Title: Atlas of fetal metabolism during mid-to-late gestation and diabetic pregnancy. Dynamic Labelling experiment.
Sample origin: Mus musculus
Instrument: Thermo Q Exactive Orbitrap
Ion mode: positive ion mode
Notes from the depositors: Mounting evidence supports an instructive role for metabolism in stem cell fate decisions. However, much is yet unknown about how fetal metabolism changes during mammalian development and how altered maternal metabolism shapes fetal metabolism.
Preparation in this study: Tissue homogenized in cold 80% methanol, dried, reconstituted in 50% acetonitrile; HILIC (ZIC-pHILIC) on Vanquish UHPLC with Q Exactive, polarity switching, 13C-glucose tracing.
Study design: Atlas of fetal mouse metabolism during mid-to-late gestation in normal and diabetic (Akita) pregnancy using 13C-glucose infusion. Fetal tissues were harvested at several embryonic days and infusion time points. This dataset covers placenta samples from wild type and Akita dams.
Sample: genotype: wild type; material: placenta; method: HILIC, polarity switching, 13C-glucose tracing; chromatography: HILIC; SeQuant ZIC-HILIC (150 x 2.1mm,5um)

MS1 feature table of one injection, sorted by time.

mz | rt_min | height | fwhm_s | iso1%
88.040 | 27.09 | 3.2e3 | 59 | -
187.107 | 27.09 | 2.8e3 | 45 | -
96.081 | 27.09 | 2.8e3 | 41 | -
588.785 | 27.15 | 5.2e3 | 45 | -
315.252 | 27.15 | 4.5e3 | 14 | -
694.749 | 27.15 | 4.1e3 | 52 | -
314.178 | 27.15 | 3.7e3 | 247 | -
157.122 | 27.15 | 3.5e3 | 31 | -
98.984 | 27.15 | 3.4e3 | 230 | -
297.159 | 27.15 | 3.4e3 | 45 | -
87.044 | 27.15 | 3.2e3 | 48 | -
855.765 | 27.15 | 3.0e3 | 24 | -
180.102 | 27.15 | 2.7e3 | 45 | -
112.108 | 27.21 | 3.7e4 | 75 | -
928.658 | 27.21 | 4.8e3 | 110 | -
140.070 | 27.21 | 3.5e3 | 52 | -
120.941 | 27.21 | 2.4e3 | 38 | -
363.026 | 27.21 | 2.2e3 | 28 | -
334.865 | 27.26 | 1.2e4 | 96 | -
188.909 | 27.26 | 3.5e3 | 58 | -
612.764 | 27.26 | 3.3e3 | 38 | -
225.184 | 27.26 | 3.1e3 | 38 | -
378.855 | 27.26 | 2.6e3 | 35 | -
336.180 | 27.26 | 2.5e3 | 21 | -
566.803 | 27.32 | 4.2e3 | 79 | -
270.894 | 27.32 | 3.1e3 | 35 | -
475.824 | 27.32 | 2.8e3 | 21 | -
112.108 | 27.38 | 3.3e4 | 28 | -
112.126 | 27.38 | 5.2e3 | 45 | -
482.821 | 27.38 | 4.8e3 | 103 | -
990.755 | 27.38 | 4.3e3 | 34 | -
601.798 | 27.44 | 3.5e3 | 45 | -
185.117 | 27.44 | 3.3e3 | 28 | -
286.273 | 27.44 | 2.9e3 | 62 | -
460.840 | 27.55 | 2.9e3 | 24 | -
283.102 | 27.55 | 2.6e3 | 42 | -
156.138 | 27.61 | 3.6e3 | 35 | -
753.745 | 27.61 | 3.0e3 | 38 | -
314.304 | 27.67 | 3.8e3 | 14 | -
112.108 | 27.78 | 3.4e4 | 38 | -
